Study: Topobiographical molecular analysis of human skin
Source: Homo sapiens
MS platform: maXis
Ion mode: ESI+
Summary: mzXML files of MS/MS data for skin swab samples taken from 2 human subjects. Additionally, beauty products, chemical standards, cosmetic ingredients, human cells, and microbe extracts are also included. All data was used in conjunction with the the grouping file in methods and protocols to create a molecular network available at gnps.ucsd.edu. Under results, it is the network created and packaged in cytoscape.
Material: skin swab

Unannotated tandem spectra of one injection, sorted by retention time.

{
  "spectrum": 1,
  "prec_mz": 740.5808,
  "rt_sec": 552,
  "mz": [99.0867, 117.0896, 195.1737, 203.1642, 206.1478, 214.1481, 262.2508, 272.2047, 280.2637, 301.2171, 330.2501, 389.2697, 406.3185, 415.2546, 465.3471, 486.3336, 510.3859, 544.4918, 562.5178, 657.4933, 669.4611, 669.9713, 724.5721, 725.5688, 734.9077, 738.0558, 738.5463, 739.0582],
  "intensity": [41, 80, 39, 50, 35, 35, 91, 47, 39, 53, 34, 34, 38, 37, 39, 43, 37, 42, 65, 34, 58, 100, 95, 51, 35, 50, 76, 37]
}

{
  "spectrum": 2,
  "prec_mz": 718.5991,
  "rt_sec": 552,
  "mz": [109.1012, 117.0903, 157.1202, 159.1344, 175.1353, 215.1628, 231.1586, 254.2842, 262.2021, 266.2838, 267.2843, 270.7176, 284.2947, 291.2094, 298.7387, 302.2101, 520.5078, 538.5177, 539.5214, 540.5250, 556.5296, 557.5334, 558.5349, 563.3754, 669.4619, 677.9397, 708.4974, 717.0167],
  "intensity": [3, 3, 9, 3, 5, 3, 3, 9, 5, 22, 7, 3, 20, 3, 4, 4, 4, 16, 4, 4, 100, 44, 12, 4, 3, 3, 3, 5]
}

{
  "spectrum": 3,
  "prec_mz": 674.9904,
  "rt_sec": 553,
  "mz": [115.1114, 116.1184, 117.0900, 173.1533, 231.1940, 233.1713, 251.1609, 270.2188, 291.2175, 328.2624, 640.4523, 655.9939, 666.4592, 666.9600, 667.4700, 670.0114, 670.4677, 670.9682, 671.4694, 671.9737, 672.0144, 672.5248],
  "intensity": [38, 18, 15, 71, 28, 21, 14, 13, 25, 12, 20, 17, 37, 22, 16, 26, 12, 94, 100, 29, 38, 13]
}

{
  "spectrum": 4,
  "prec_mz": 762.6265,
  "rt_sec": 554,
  "mz": [115.1122, 116.1162, 117.0902, 131.1043, 173.1474, 175.1366, 184.0740, 222.1673, 242.0601, 264.2698, 282.2767, 283.2817, 300.2862, 306.2359, 309.2213, 324.2510, 342.9098, 582.5472, 600.5553, 601.5532, 602.5610, 603.5667, 669.4582, 669.9660, 759.5636, 759.6790, 760.0754, 760.5730],
  "intensity": [5, 6, 6, 16, 7, 7, 6, 5, 5, 12, 18, 6, 8, 5, 6, 6, 6, 8, 100, 23, 11, 5, 16, 6, 6, 5, 13, 7]
}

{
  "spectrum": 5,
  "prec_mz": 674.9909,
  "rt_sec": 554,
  "mz": [115.0745, 115.1115, 117.0908, 173.1526, 175.1334, 231.1948, 233.1761, 249.0650, 251.1595, 262.2489, 280.1865, 289.2363, 309.2077, 348.2906, 365.1485, 656.4930, 666.4562, 666.9642, 670.0106, 670.5150, 670.9688, 671.4721, 671.9688, 672.4924],
  "intensity": [10, 38, 17, 43, 15, 30, 23, 15, 13, 12, 19, 12, 14, 10, 15, 15, 45, 18, 26, 22, 100, 87, 31, 13]
}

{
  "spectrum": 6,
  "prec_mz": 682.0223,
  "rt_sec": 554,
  "mz": [115.1114, 117.0906, 173.1532, 175.1331, 231.1936, 233.1741, 249.2076, 279.2240, 289.2353, 298.7285, 347.2693, 423.8231, 521.3962, 655.9910, 656.5030, 656.9951, 670.0146, 670.5186, 671.0151, 677.9458, 678.1984, 678.4525, 678.5255, 678.9587, 679.0270, 679.4540, 679.5262, 680.0322],
  "intensity": [3, 3, 6, 4, 3, 2, 3, 2, 3, 2, 2, 2, 2, 8, 6, 2, 3, 5, 3, 5, 2, 11, 100, 7, 95, 3, 57, 20]
}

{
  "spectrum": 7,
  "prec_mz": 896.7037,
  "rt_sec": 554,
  "mz": [101.0994, 115.1114, 116.1161, 117.0901, 173.1555, 174.1563, 175.1300, 185.1293, 185.1482, 231.1960, 233.1743, 289.2364, 290.2440, 332.2578, 356.7979, 357.2825, 430.2791, 487.3156, 545.3609, 718.5119, 792.6100, 812.0964, 812.5913, 813.0994, 814.5716, 815.0668, 815.5718, 841.5583],
  "intensity": [18, 54, 44, 47, 100, 30, 34, 20, 30, 64, 58, 31, 24, 19, 19, 22, 33, 20, 32, 23, 19, 40, 34, 35, 45, 53, 39, 20]
}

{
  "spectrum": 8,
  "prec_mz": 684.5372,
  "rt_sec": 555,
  "mz": [115.1100, 173.1541, 175.1333, 175.1662, 214.1594, 233.1738, 272.6980, 289.2296, 290.2406, 296.7323, 298.1999, 367.1429, 411.2984, 655.9935, 656.4965, 656.9999, 657.4955, 658.4783, 658.5428, 658.9727, 665.4383, 680.5295, 681.0026, 681.5042, 682.0045, 682.5131, 682.5566, 683.0094],
  "intensity": [11, 12, 5, 3, 3, 3, 3, 6, 4, 7, 3, 3, 3, 17, 9, 7, 3, 7, 5, 5, 4, 7, 56, 100, 44, 13, 5, 13]
}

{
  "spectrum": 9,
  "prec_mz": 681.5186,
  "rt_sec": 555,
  "mz": [101.0933, 115.1125, 117.0905, 173.1535, 175.1331, 231.1956, 232.1982, 233.1739, 298.7410, 312.7560, 655.9983, 656.4998, 657.0000, 670.0080, 670.5189, 671.0119, 671.5265, 677.4489, 677.9521, 678.1992, 678.4535, 678.5249, 678.9576, 679.0269, 679.4555, 679.5275, 679.8231, 679.9569],
  "intensity": [2, 3, 4, 9, 2, 3, 2, 2, 1, 2, 7, 3, 2, 4, 5, 3, 2, 4, 11, 1, 14, 100, 7, 100, 3, 56, 2, 1]
}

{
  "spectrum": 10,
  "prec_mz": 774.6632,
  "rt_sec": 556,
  "mz": [101.0594, 139.1109, 159.1190, 173.1536, 175.1345, 231.1580, 233.1724, 233.2241, 234.9214, 240.2627, 254.2815, 255.2791, 266.2827, 275.2613, 284.2942, 298.7389, 349.2565, 547.5541, 559.5647, 594.5770, 595.5840, 596.5960, 612.5897, 613.5912, 614.5997, 669.9609, 736.4050, 772.5873],
  "intensity": [5, 5, 5, 6, 7, 5, 16, 6, 6, 5, 10, 8, 35, 5, 27, 5, 5, 6, 6, 13, 6, 8, 100, 51, 20, 8, 5, 6]
}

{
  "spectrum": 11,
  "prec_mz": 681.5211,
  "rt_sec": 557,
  "mz": [115.0767, 115.1132, 117.0900, 157.1217, 173.1544, 175.1295, 184.0744, 231.1928, 233.1727, 234.1798, 298.7358, 655.9916, 656.4965, 658.4709, 670.0082, 670.5135, 671.5070, 677.4506, 677.9528, 678.3287, 678.4553, 678.5251, 678.6557, 678.9551, 679.0264, 679.4529, 679.5255, 679.9476],
  "intensity": [2, 2, 3, 2, 8, 2, 2, 3, 3, 1, 2, 4, 2, 2, 13, 5, 2, 5, 12, 2, 9, 97, 2, 6, 100, 5, 45, 2]
}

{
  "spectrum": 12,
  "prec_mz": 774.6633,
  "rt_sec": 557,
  "mz": [95.0839, 109.1041, 115.1102, 117.0892, 118.0955, 163.1520, 174.1547, 175.1307, 181.1555, 231.2066, 233.1742, 243.1655, 254.2515, 254.2812, 266.2823, 267.2855, 284.2927, 285.2963, 291.2180, 546.5566, 594.5796, 595.5919, 612.5922, 613.5251, 613.5963, 614.5961, 615.5893, 773.0709],
  "intensity": [9, 5, 5, 13, 5, 6, 6, 14, 6, 5, 17, 5, 5, 8, 15, 5, 26, 11, 13, 7, 24, 8, 100, 5, 42, 8, 7, 6]
}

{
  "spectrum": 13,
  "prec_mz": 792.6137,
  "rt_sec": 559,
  "mz": [115.0739, 115.1114, 117.0903, 159.1382, 173.1537, 174.1574, 175.1318, 231.1580, 231.1954, 232.1978, 233.1742, 234.1783, 249.2060, 289.2363, 290.2368, 291.2161, 307.2500, 347.2776, 348.2846, 349.2575, 365.2914, 407.3000, 408.3037, 465.3412, 521.4064, 581.4270, 639.4682, 648.4833],
  "intensity": [6, 27, 22, 5, 100, 14, 18, 4, 53, 12, 24, 4, 9, 33, 10, 15, 5, 14, 6, 8, 4, 4, 4, 8, 4, 4, 5, 6]
}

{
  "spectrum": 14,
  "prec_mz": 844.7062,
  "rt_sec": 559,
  "mz": [226.2488, 231.1979, 252.2692, 254.2864, 255.2922, 264.2657, 265.2474, 266.2577, 270.2815, 282.2798, 283.2863, 300.2863, 301.3260, 327.7727, 345.1151, 349.1267, 368.3755, 390.2816, 434.4621, 646.6239, 664.6285, 666.6660, 682.6335, 683.6371, 684.6388, 772.4900, 814.5776, 843.1064],
  "intensity": [4, 8, 7, 4, 4, 21, 7, 4, 8, 30, 8, 11, 5, 6, 6, 5, 5, 4, 4, 3, 13, 5, 100, 39, 8, 4, 5, 5]
}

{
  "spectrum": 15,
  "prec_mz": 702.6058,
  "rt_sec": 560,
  "mz": [97.1017, 124.9970, 184.0718, 203.1016, 254.2847, 256.2611, 257.2639, 266.2836, 267.2916, 284.2932, 285.2953, 289.1680, 289.2339, 504.5155, 522.5215, 523.5178, 540.5335, 541.5371, 542.5362, 669.4626, 669.9663, 670.4687, 683.9592, 685.5748, 696.5135, 698.9998, 699.4337, 699.4937],
  "intensity": [4, 2, 3, 2, 3, 13, 5, 14, 3, 15, 4, 2, 3, 3, 14, 3, 100, 33, 11, 7, 12, 3, 4, 2, 2, 3, 2, 5]
}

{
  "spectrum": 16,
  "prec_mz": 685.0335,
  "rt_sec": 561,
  "mz": [115.1138, 117.0899, 173.1530, 174.1550, 175.1313, 231.1945, 233.1740, 269.7176, 270.2206, 298.7392, 299.2402, 301.2185, 327.7563, 405.3079, 407.2964, 655.9916, 656.4982, 656.9948, 658.4845, 658.9684, 681.0000, 681.5045, 682.0056, 682.5065, 682.8407, 683.0135, 683.1731, 683.4980],
  "intensity": [26, 25, 55, 15, 14, 28, 19, 32, 13, 13, 10, 13, 12, 10, 10, 25, 34, 19, 10, 12, 45, 79, 100, 28, 16, 10, 13, 14]
}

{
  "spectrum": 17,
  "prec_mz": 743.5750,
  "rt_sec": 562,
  "mz": [117.0908, 157.1194, 175.1312, 215.1648, 273.2108, 284.2934, 300.2873, 371.2429, 564.5320, 565.5433, 566.5533, 582.5435, 583.5446, 584.5639, 585.5577, 603.5327, 667.4808, 669.4658, 669.9705, 670.9783, 735.0486, 739.9346, 740.5404, 740.8811, 741.0311, 741.4329, 741.5231, 742.0282],
  "intensity": [45, 83, 49, 57, 36, 35, 37, 35, 54, 46, 75, 86, 36, 40, 43, 62, 42, 86, 100, 46, 48, 38, 80, 36, 54, 33, 99, 64]
}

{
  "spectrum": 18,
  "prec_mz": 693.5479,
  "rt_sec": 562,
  "mz": [115.0745, 115.1111, 116.1137, 117.0904, 157.1223, 173.1534, 174.1565, 175.1320, 231.1954, 232.1963, 233.1741, 269.7173, 289.2371, 291.2154, 292.2248, 298.7374, 311.2144, 327.7581, 371.2437, 405.3177, 429.2830, 655.9864, 679.4578, 685.0156, 685.5178, 686.0229, 687.4948, 687.9938],
  "intensity": [7, 68, 8, 53, 5, 100, 10, 23, 14, 8, 19, 12, 10, 13, 6, 12, 12, 11, 9, 6, 7, 6, 6, 49, 39, 11, 10, 8]
}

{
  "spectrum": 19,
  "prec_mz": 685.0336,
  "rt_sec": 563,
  "mz": [115.1122, 117.0910, 173.1535, 174.1557, 175.1328, 231.1957, 233.1748, 243.1767, 269.7194, 270.2198, 272.1960, 289.2385, 291.2167, 298.7408, 299.2414, 327.7596, 328.2597, 356.7823, 357.2890, 655.9984, 656.5015, 676.5076, 681.0051, 681.5032, 682.0057, 682.5101, 683.1749, 683.5070],
  "intensity": [37, 29, 100, 14, 23, 47, 26, 10, 27, 24, 14, 19, 9, 37, 13, 27, 10, 17, 9, 14, 9, 10, 15, 49, 45, 15, 20, 9]
}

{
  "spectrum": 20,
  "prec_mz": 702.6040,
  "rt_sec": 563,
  "mz": [115.1103, 173.1529, 184.0708, 185.1353, 214.1491, 231.1935, 233.1761, 254.2870, 256.2640, 266.2843, 284.2956, 289.2404, 405.3216, 522.5205, 523.5281, 540.5359, 541.5373, 542.5370, 669.4637, 669.9677, 670.4733, 670.9710, 696.9807, 698.4857, 698.9898, 699.4885, 699.9931, 700.4909],
  "intensity": [13, 23, 10, 11, 11, 23, 17, 12, 20, 21, 13, 13, 13, 23, 16, 81, 28, 11, 49, 26, 11, 12, 12, 36, 100, 100, 62, 15]
}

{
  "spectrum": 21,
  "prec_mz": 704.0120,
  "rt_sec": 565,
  "mz": [115.1099, 116.1144, 117.0906, 173.1539, 184.0741, 231.1938, 233.1739, 291.2171, 307.2600, 621.4146, 669.9722, 695.4863, 695.9811, 699.0408, 699.9899, 700.4924, 700.8666, 700.9901, 701.1979, 701.5330, 701.8774, 702.1859],
  "intensity": [24, 16, 17, 43, 25, 14, 15, 11, 34, 13, 16, 17, 14, 17, 100, 74, 23, 39, 17, 27, 16, 20]
}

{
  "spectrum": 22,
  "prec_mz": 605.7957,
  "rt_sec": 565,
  "mz": [115.1122, 117.0897, 173.1522, 214.1531, 231.1954, 233.1759, 241.1985, 243.1742, 272.1949, 273.1896, 298.7360, 301.2177, 330.7355, 371.2447, 597.9522, 598.1198, 598.4557, 599.1215, 599.4607, 599.7729, 600.1078, 600.4395, 600.7847, 601.4243, 603.7983, 604.1286],
  "intensity": [36, 49, 79, 34, 30, 26, 29, 32, 29, 26, 45, 30, 35, 28, 37, 38, 69, 35, 25, 61, 70, 68, 27, 46, 100, 65]
}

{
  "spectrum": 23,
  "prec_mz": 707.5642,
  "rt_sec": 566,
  "mz": [115.1125, 117.0913, 173.1524, 174.1583, 175.1302, 184.0724, 231.1947, 233.1770, 251.1620, 269.7184, 280.1829, 289.2404, 307.2623, 365.1480, 669.4757, 685.5032, 695.4774, 696.4793, 699.0324, 699.5347, 700.0350, 703.9940, 704.4971, 704.9989, 705.4961, 705.9995],
  "intensity": [12, 13, 24, 4, 6, 5, 12, 5, 3, 3, 3, 5, 4, 4, 5, 4, 8, 4, 7, 9, 3, 73, 100, 99, 37, 11]
}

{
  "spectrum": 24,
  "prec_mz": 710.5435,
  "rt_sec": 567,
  "mz": [115.1100, 117.0909, 173.1530, 174.1573, 175.1308, 231.1975, 233.1757, 269.7168, 313.2616, 676.6490, 685.0201, 685.5220, 699.0352, 699.5345, 700.0416, 700.9754, 706.3564, 706.4717, 706.9753, 707.0491, 707.4744, 707.5467, 707.9788, 708.0475, 708.1653, 708.4727, 708.5486, 708.9752],
  "intensity": [5, 4, 5, 2, 1, 3, 1, 2, 1, 1, 2, 2, 3, 3, 2, 1, 1, 6, 13, 1, 12, 100, 5, 81, 1, 2, 41, 1]
}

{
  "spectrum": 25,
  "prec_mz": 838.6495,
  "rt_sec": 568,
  "mz": [115.1143, 117.0901, 157.1344, 173.1506, 174.1458, 175.1324, 231.1980, 231.2311, 233.1721, 261.1937, 291.2209, 292.2430, 299.2451, 339.2529, 349.2492, 427.2965, 463.3669, 485.3155, 493.3726, 698.4794, 699.0071, 701.7084, 703.9959, 715.4682, 758.2827, 790.7991, 836.0437, 838.6381],
  "intensity": [6, 10, 7, 11, 8, 7, 6, 7, 11, 7, 6, 7, 7, 8, 6, 7, 6, 6, 7, 9, 6, 7, 6, 7, 6, 7, 6, 100]
}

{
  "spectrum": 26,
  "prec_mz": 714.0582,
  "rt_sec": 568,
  "mz": [116.1163, 173.1512, 175.1331, 231.1933, 236.2464, 249.2069, 269.7171, 348.2765, 456.2952, 485.3462, 560.0945, 641.9511, 685.0192, 685.5114, 686.5201, 701.3818, 703.5581, 708.7155, 710.0244, 710.5261, 710.8120, 710.9567, 711.0297, 711.5312, 711.6071, 711.9149, 712.0406, 712.5345],
  "intensity": [4, 9, 4, 6, 4, 4, 4, 4, 4, 6, 4, 4, 18, 18, 9, 4, 4, 5, 52, 100, 4, 5, 61, 33, 4, 4, 23, 5]
}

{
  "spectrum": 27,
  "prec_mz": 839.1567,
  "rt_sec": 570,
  "mz": [99.0809, 101.0997, 115.1095, 116.1119, 117.0908, 118.0959, 157.1221, 159.1346, 173.1524, 174.1566, 175.1331, 176.1360, 185.1325, 214.1507, 231.1954, 232.1959, 247.1881, 250.2042, 291.2190, 347.2741, 349.2793, 405.3258, 429.2722, 546.3983, 659.4736, 686.0295, 698.9901, 837.2809],
  "intensity": [20, 20, 18, 19, 80, 16, 18, 26, 95, 19, 37, 16, 20, 17, 100, 17, 22, 17, 20, 25, 17, 27, 41, 20, 20, 16, 27, 18]
}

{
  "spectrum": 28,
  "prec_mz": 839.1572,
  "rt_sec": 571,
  "mz": [101.0970, 115.1113, 117.0905, 145.1216, 173.1176, 173.1537, 174.1582, 231.1963, 233.1749, 243.1783, 289.2354, 290.2345, 424.3194, 463.3595, 465.3474, 539.4215, 555.4135, 596.4784, 677.5000, 693.5115, 698.4786, 749.9406, 795.5414, 827.4719, 830.6287, 833.7116],
  "intensity": [28, 66, 22, 17, 13, 100, 21, 36, 33, 14, 25, 15, 12, 17, 13, 13, 12, 21, 14, 14, 17, 12, 14, 13, 20, 13]
}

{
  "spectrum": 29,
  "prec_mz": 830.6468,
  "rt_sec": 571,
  "mz": [115.1124, 173.1526, 174.1565, 175.1297, 184.0762, 231.1939, 233.1746, 243.1783, 289.2384, 291.2185, 298.7368, 301.2188, 308.2384, 319.7490, 346.9755, 347.2771, 356.7760, 385.8052, 388.2850, 405.3215, 417.2965, 429.2838, 452.8449, 501.8924, 600.9344, 656.0059, 767.4423, 827.6625],
  "intensity": [91, 94, 22, 41, 26, 100, 46, 35, 50, 50, 22, 24, 24, 27, 27, 38, 50, 30, 26, 47, 26, 34, 24, 28, 23, 45, 23, 28]
}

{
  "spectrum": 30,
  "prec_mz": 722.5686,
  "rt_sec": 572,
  "mz": [115.1118, 117.0908, 173.1534, 231.1958, 233.1744, 243.1812, 298.7395, 301.2223, 328.2694, 356.7796, 357.2830, 405.3351, 662.8107, 679.4622, 685.0167, 685.5118, 686.0160, 687.0130, 687.4997, 691.0053, 698.4902, 699.0298, 714.0447, 714.5529, 715.5447, 719.0373, 720.0367, 720.5381],
  "intensity": [36, 38, 41, 50, 38, 30, 30, 25, 25, 31, 26, 34, 32, 26, 92, 100, 49, 26, 64, 25, 31, 39, 26, 28, 34, 48, 53, 26]
}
